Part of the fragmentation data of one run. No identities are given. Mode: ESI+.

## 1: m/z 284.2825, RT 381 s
(69.0383 4%)
(88.0457 16%)
(100.0470 7%)
(102.0615 9%)
(107.0598 4%)
(109.0739 5%)
(111.0526 5%)
(114.0665 5%)
(116.0828 5%)
(200.1795 4%)
(240.2505 4%)
(284.2823 100%)

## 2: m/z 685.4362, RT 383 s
(104.9641 6%)
(685.4369 100%)

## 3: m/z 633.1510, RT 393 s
(158.9386 2%)
(214.9501 5%)
(223.0480 3%)
(225.0251 3%)
(301.0474 3%)
(329.2318 5%)
(357.0613 3%)
(373.0977 3%)
(633.1506 100%)

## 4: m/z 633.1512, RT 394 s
(184.8694 4%)
(200.9311 3%)
(214.9494 3%)
(284.9980 4%)
(286.9933 4%)
(329.2361 9%)
(330.2354 2%)
(355.0635 3%)
(356.0653 4%)
(631.4579 3%)
(631.5308 3%)
(633.1482 100%)

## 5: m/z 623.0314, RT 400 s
(269.9238 5%)
(274.9174 6%)
(287.9350 6%)
(289.9305 8%)
(290.9135 6%)
(291.9258 5%)
(331.9447 14%)
(351.9532 10%)
(353.9484 5%)
(393.9639 26%)
(395.9562 5%)
(413.9717 18%)
(415.9663 14%)
(455.9822 21%)
(457.9817 6%)
(475.9898 21%)
(476.9889 5%)
(477.9855 38%)
(540.0042 100%)
(541.0072 9%)
(558.0157 30%)
(623.0317 82%)

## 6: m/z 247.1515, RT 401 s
(107.0328 11%)
(124.0609 100%)
(125.0608 5%)
(148.0638 15%)
(165.0918 9%)

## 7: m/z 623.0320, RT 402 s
(125.9656 6%)
(269.9229 6%)
(287.9351 6%)
(289.9302 6%)
(290.9130 6%)
(291.9253 8%)
(331.9435 12%)
(333.9412 5%)
(351.9519 11%)
(353.9455 5%)
(393.9636 25%)
(413.9700 16%)
(415.9660 15%)
(455.9819 21%)
(457.9795 9%)
(475.9888 22%)
(477.9855 40%)
(478.9818 6%)
(540.0035 100%)
(541.0069 10%)
(558.0139 36%)
(623.0313 91%)

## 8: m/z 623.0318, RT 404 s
(269.9237 5%)
(287.9360 5%)
(289.9306 9%)
(290.9149 5%)
(311.9376 5%)
(329.9493 5%)
(331.9444 15%)
(351.9524 9%)
(353.9438 5%)
(373.9566 5%)
(393.9632 23%)
(395.9581 5%)
(413.9712 13%)
(415.9674 15%)
(455.9824 19%)
(457.9780 6%)
(475.9900 21%)
(477.9855 36%)
(540.0049 100%)
(541.0069 10%)
(558.0154 32%)
(623.0319 88%)

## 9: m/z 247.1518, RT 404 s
(107.0317 12%)
(124.0612 100%)
(125.0644 6%)
(148.0632 28%)
(165.0916 9%)

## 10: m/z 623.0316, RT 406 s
(125.9653 5%)
(269.9247 5%)
(289.9297 7%)
(290.9142 4%)
(329.9461 5%)
(331.9435 12%)
(351.9506 12%)
(353.9511 4%)
(393.9641 25%)
(395.9543 4%)
(413.9705 15%)
(415.9680 12%)
(455.9826 18%)
(457.9808 6%)
(475.9874 20%)
(477.9851 38%)
(478.9825 5%)
(540.0048 97%)
(541.0035 8%)
(558.0157 34%)
(559.0145 4%)
(623.0314 100%)

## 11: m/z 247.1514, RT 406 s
(107.0314 10%)
(124.0608 100%)
(148.0632 21%)
(165.0937 5%)

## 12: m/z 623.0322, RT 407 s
(269.9244 4%)
(289.9297 8%)
(290.9134 7%)
(331.9453 13%)
(333.9407 4%)
(351.9508 8%)
(353.9467 6%)
(373.9583 6%)
(391.9677 6%)
(393.9645 20%)
(395.9659 4%)
(413.9703 15%)
(415.9663 16%)
(455.9829 22%)
(457.9785 7%)
(475.9889 22%)
(477.9847 37%)
(478.9805 5%)
(540.0029 100%)
(541.0072 10%)
(558.0143 30%)
(623.0316 92%)

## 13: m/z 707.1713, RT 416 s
(123.0178 3%)
(162.8830 3%)
(184.8678 8%)
(214.9489 5%)
(240.9476 4%)
(252.8650 4%)
(254.9734 4%)
(355.0573 3%)
(495.2669 13%)
(496.2763 3%)
(551.3295 15%)
(552.3343 6%)
(607.3915 14%)
(608.3899 3%)
(663.4499 9%)
(664.4634 3%)
(670.4578 3%)
(705.5428 3%)
(707.1717 100%)

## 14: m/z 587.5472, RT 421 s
(104.9652 2%)
(184.8679 6%)
(186.9772 2%)
(200.9326 2%)
(226.8572 2%)
(346.7763 2%)
(519.2614 41%)
(520.2638 18%)
(585.4467 2%)
(587.5484 100%)

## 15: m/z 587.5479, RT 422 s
(104.9658 2%)
(172.9581 2%)
(184.8698 2%)
(186.9748 3%)
(214.9559 1%)
(240.9521 2%)
(519.2590 33%)
(520.2603 14%)
(521.2709 2%)
(585.4366 2%)
(585.5392 2%)
(587.5479 100%)

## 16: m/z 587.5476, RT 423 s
(158.9416 2%)
(184.8706 4%)
(254.9699 1%)
(519.2587 31%)
(520.2612 9%)
(585.4245 3%)
(585.4923 2%)
(585.5225 1%)
(587.5483 100%)

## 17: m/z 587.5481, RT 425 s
(104.9639 1%)
(172.9574 2%)
(184.8693 2%)
(228.9706 1%)
(519.2595 20%)
(520.2640 8%)
(585.4431 1%)
(585.5522 1%)
(587.5476 100%)

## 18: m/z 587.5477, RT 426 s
(104.9624 2%)
(172.9602 1%)
(184.8679 2%)
(252.8618 1%)
(254.9686 1%)
(519.2581 19%)
(520.2614 8%)
(585.4444 1%)
(585.4802 1%)
(587.5474 100%)

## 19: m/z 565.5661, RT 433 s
(104.9639 5%)
(172.9571 9%)
(184.8689 16%)
(186.9787 4%)
(200.9326 4%)
(226.8595 4%)
(267.2527 4%)
(281.2824 18%)
(282.2668 81%)
(283.2693 25%)
(284.2740 7%)
(299.2913 21%)
(300.2985 7%)
(309.3149 15%)
(310.2991 100%)
(311.3009 24%)
(312.3098 5%)
(327.3259 24%)
(328.3294 10%)
(346.7722 4%)
(563.3685 5%)

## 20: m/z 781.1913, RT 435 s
(90.9472 4%)
(116.1163 12%)
(166.9883 4%)
(184.8696 7%)
(186.9784 4%)
(223.0489 4%)
(228.9651 4%)
(230.9216 4%)
(356.0603 7%)
(373.0865 4%)
(421.1748 3%)
(519.2606 5%)
(587.5596 5%)
(779.5338 4%)
(781.1913 100%)

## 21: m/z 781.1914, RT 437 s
(116.1157 21%)
(184.8691 5%)
(356.0577 7%)
(777.5723 5%)
(779.5483 5%)
(781.1932 100%)

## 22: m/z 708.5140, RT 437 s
(158.9424 8%)
(172.9586 6%)
(184.8681 22%)
(214.9508 10%)
(226.9355 5%)
(240.9521 9%)
(254.9664 6%)
(366.8164 5%)
(439.1988 12%)
(440.1977 6%)
(495.2616 100%)
(496.2676 29%)
(551.3280 85%)
(552.3308 21%)
(553.3305 7%)
(607.3911 80%)
(608.3939 32%)
(663.4567 42%)
(664.4619 21%)
(705.3823 5%)
(705.5031 6%)
(706.3796 6%)

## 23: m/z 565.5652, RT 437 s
(90.9446 6%)
(104.9641 6%)
(158.9431 4%)
(172.9563 11%)
(184.8698 17%)
(281.2841 21%)
(282.2660 100%)
(283.2707 18%)
(299.2968 19%)
(300.2951 5%)
(309.3165 16%)
(310.2998 97%)
(311.2998 15%)
(327.3268 16%)
(563.3689 5%)
(565.5643 9%)

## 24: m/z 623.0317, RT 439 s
(184.8715 8%)
(214.9500 4%)
(269.9273 4%)
(289.9333 6%)
(311.9339 5%)
(331.9433 15%)
(333.9414 6%)
(351.9519 10%)
(393.9656 21%)
(413.9729 14%)
(415.9656 11%)
(455.9826 13%)
(457.9743 8%)
(475.9882 26%)
(477.9861 34%)
(478.9795 7%)
(540.0043 100%)
(541.0079 11%)
(558.0167 30%)
(559.0128 4%)
(621.4253 5%)
(623.0315 88%)

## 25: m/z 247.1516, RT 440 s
(83.0296 7%)
(107.0313 11%)
(124.0608 100%)
(148.0633 26%)
(165.0909 8%)

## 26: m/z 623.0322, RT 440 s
(104.9636 6%)
(214.9506 6%)
(245.9250 6%)
(252.8612 7%)
(287.9341 6%)
(289.9335 6%)
(291.9300 6%)
(331.9453 13%)
(351.9502 10%)
(353.9490 6%)
(393.9653 22%)
(413.9657 19%)
(415.9637 15%)
(455.9844 14%)
(475.9901 14%)
(477.9832 38%)
(540.0048 100%)
(541.0109 13%)
(558.0151 26%)
(559.0118 6%)
(621.4125 5%)
(623.0307 100%)

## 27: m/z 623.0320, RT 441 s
(184.8716 5%)
(200.9332 7%)
(245.9283 5%)
(269.9259 8%)
(289.9295 7%)
(290.9133 5%)
(291.9263 6%)
(329.9474 5%)
(331.9445 10%)
(351.9542 16%)
(373.9551 5%)
(393.9653 23%)
(413.9665 16%)
(415.9694 14%)
(455.9781 17%)
(457.9732 5%)
(475.9875 24%)
(477.9868 40%)
(540.0033 100%)
(541.0053 9%)
(558.0180 18%)
(623.0315 100%)

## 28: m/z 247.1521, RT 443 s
(83.0293 7%)
(107.0327 14%)
(124.0609 100%)
(125.0648 7%)
(148.0639 25%)
(165.0928 8%)
(189.0952 5%)

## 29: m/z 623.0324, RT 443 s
(240.9513 6%)
(252.8633 9%)
(267.9318 7%)
(287.9386 6%)
(289.9313 12%)
(311.9379 9%)
(331.9427 13%)
(351.9544 10%)
(353.9461 6%)
(373.9547 6%)
(393.9642 34%)
(395.9580 7%)
(413.9694 14%)
(415.9683 13%)
(455.9829 24%)
(457.9833 7%)
(475.9901 24%)
(477.9865 38%)
(540.0045 100%)
(541.0069 16%)
(558.0115 34%)
(623.0305 92%)

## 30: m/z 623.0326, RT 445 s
(125.9658 7%)
(167.9812 6%)
(186.9759 7%)
(240.9494 6%)
(269.9204 7%)
(289.9341 8%)
(313.1701 7%)
(351.9530 6%)
(353.9467 7%)
(373.9593 6%)
(393.9652 21%)
(413.9706 15%)
(415.9702 13%)
(455.9852 27%)
(475.9905 22%)
(477.9865 42%)
(478.9877 7%)
(540.0056 100%)
(541.0096 8%)
(558.0161 35%)
(621.4238 7%)
(623.0330 96%)

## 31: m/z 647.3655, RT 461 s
(90.9461 2%)
(158.9404 2%)
(163.0520 1%)
(172.9586 2%)
(196.9711 1%)
(200.9331 2%)
(212.9960 2%)
(214.9491 1%)
(228.9644 1%)
(240.9614 2%)
(511.3970 2%)
(587.5338 1%)
(645.3519 2%)
(645.4835 4%)
(647.3634 100%)

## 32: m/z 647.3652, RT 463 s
(104.9635 1%)
(158.9411 2%)
(172.9582 2%)
(175.0150 1%)
(184.8704 1%)
(186.9788 1%)
(196.9760 1%)
(240.9538 1%)
(519.2615 1%)
(645.3470 2%)
(645.5671 1%)
(647.3638 100%)

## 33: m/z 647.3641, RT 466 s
(64.9439 1%)
(90.9465 1%)
(104.9659 2%)
(123.0159 1%)
(158.9445 1%)
(172.9572 1%)
(184.8712 1%)
(185.8648 1%)
(186.9765 1%)
(191.0116 1%)
(200.9342 1%)
(209.0579 1%)
(214.9546 2%)
(226.9339 1%)
(240.9542 1%)
(608.4214 1%)
(609.4208 1%)
(645.4176 1%)
(645.5012 1%)
(645.5610 1%)
(647.3646 100%)

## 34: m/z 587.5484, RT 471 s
(172.9595 3%)
(184.8705 3%)
(519.2593 60%)
(520.2614 22%)
(521.2676 3%)
(585.4495 4%)
(587.5486 100%)

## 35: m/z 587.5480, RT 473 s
(90.9465 3%)
(104.9632 3%)
(172.9585 5%)
(519.2585 61%)
(520.2601 16%)
(521.2660 4%)
(585.4434 5%)
(585.5323 3%)
(587.5471 100%)

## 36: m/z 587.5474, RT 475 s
(172.9603 3%)
(186.9753 2%)
(371.1549 3%)
(519.2588 59%)
(520.2610 19%)
(585.4492 7%)
(587.5472 100%)

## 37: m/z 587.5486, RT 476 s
(90.9475 2%)
(104.9654 3%)
(172.9578 4%)
(184.8671 3%)
(186.9785 3%)
(519.2578 55%)
(520.2628 23%)
(521.2665 5%)
(585.4427 8%)
(585.5279 3%)
(587.5469 100%)

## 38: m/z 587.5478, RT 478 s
(172.9585 3%)
(200.9348 3%)
(519.2568 56%)
(520.2612 18%)
(585.4453 7%)
(587.5471 100%)

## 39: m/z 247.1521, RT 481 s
(107.0328 12%)
(124.0610 100%)
(148.0637 22%)
(165.0914 11%)

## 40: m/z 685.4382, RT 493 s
(685.4380 100%)

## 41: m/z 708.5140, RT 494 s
(439.1969 18%)
(440.2010 5%)
(495.2633 100%)
(496.2667 35%)
(551.3276 92%)
(552.3297 36%)
(553.3315 6%)
(607.3905 85%)
(608.3967 40%)
(609.3958 6%)
(663.4554 64%)
(664.4592 27%)
(665.4728 7%)

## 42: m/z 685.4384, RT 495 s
(685.4381 100%)

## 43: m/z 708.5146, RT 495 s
(439.1991 16%)
(440.1980 5%)
(495.2638 87%)
(496.2672 35%)
(497.2697 7%)
(551.3262 100%)
(552.3312 36%)
(553.3344 6%)
(607.3911 77%)
(608.3937 40%)
(609.3976 9%)
(663.4559 57%)
(664.4591 26%)
(665.4646 5%)

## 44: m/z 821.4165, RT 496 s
(685.4383 100%)
(686.4410 55%)
(687.4454 13%)

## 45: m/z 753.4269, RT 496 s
(88.0823 12%)
(685.4378 100%)
(686.4411 47%)
(687.4445 12%)

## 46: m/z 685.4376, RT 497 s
(685.4375 100%)

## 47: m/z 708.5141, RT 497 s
(383.1337 5%)
(439.1982 20%)
(440.2051 7%)
(495.2637 91%)
(496.2657 33%)
(551.3269 100%)
(552.3304 33%)
(553.3305 6%)
(607.3904 79%)
(608.3940 36%)
(609.3937 6%)
(663.4549 51%)
(664.4572 25%)
(665.4589 5%)

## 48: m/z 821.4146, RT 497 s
(685.4379 100%)
(686.4406 51%)
(687.4445 10%)

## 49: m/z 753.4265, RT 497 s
(88.0814 11%)
(685.4366 100%)
(686.4401 50%)
(687.4431 11%)

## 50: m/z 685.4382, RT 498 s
(685.4377 100%)

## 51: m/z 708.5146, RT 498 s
(383.1344 4%)
(439.1995 16%)
(440.2039 6%)
(495.2624 96%)
(496.2672 34%)
(497.2729 6%)
(551.3269 100%)
(552.3301 38%)
(553.3339 9%)
(607.3921 85%)
(608.3947 39%)
(609.3983 7%)
(663.4548 56%)
(664.4576 23%)
(665.4589 6%)

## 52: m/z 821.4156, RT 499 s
(685.4375 100%)
(686.4405 50%)
(687.4462 11%)

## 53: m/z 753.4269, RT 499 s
(88.0819 10%)
(685.4382 100%)
(686.4418 47%)
(687.4443 12%)

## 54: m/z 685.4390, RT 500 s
(685.4386 100%)

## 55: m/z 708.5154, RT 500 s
(439.1988 22%)
(440.2021 4%)
(495.2642 91%)
(496.2667 30%)
(497.2658 4%)
(551.3284 100%)
(552.3300 39%)
(553.3351 6%)
(607.3921 97%)
(608.3959 38%)
(609.3983 8%)
(663.4553 54%)
(664.4589 27%)
(665.4589 8%)

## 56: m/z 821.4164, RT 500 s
(685.4383 100%)
(686.4414 53%)
(687.4454 11%)

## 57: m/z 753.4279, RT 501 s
(88.0818 12%)
(685.4382 100%)
(686.4416 49%)
(687.4446 13%)

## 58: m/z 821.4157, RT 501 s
(685.4384 100%)
(686.4420 51%)
(687.4434 10%)

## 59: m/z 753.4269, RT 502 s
(88.0819 10%)
(685.4377 100%)
(686.4417 46%)
(687.4457 11%)

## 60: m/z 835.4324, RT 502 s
(685.4382 100%)
(686.4413 51%)
(687.4435 12%)

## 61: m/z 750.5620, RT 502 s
(88.0820 11%)
(685.4382 100%)
(686.4424 33%)
(687.4462 6%)

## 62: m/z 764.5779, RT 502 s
(101.0430 23%)
(102.0994 100%)
(103.1029 8%)
(685.4398 100%)
(686.4420 33%)
(687.4423 5%)

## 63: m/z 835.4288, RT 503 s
(685.4372 100%)
(686.4403 49%)
(687.4445 12%)

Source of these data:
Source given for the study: Skin microbe isolates
MS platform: impact HD
Medium: TSB
Material: culture extract of skin isolate
Extract: SPE HLB, 100% MeOH elution
Setting: human skin isolate
Title: Human Skin Microbiome Isolates
Accession: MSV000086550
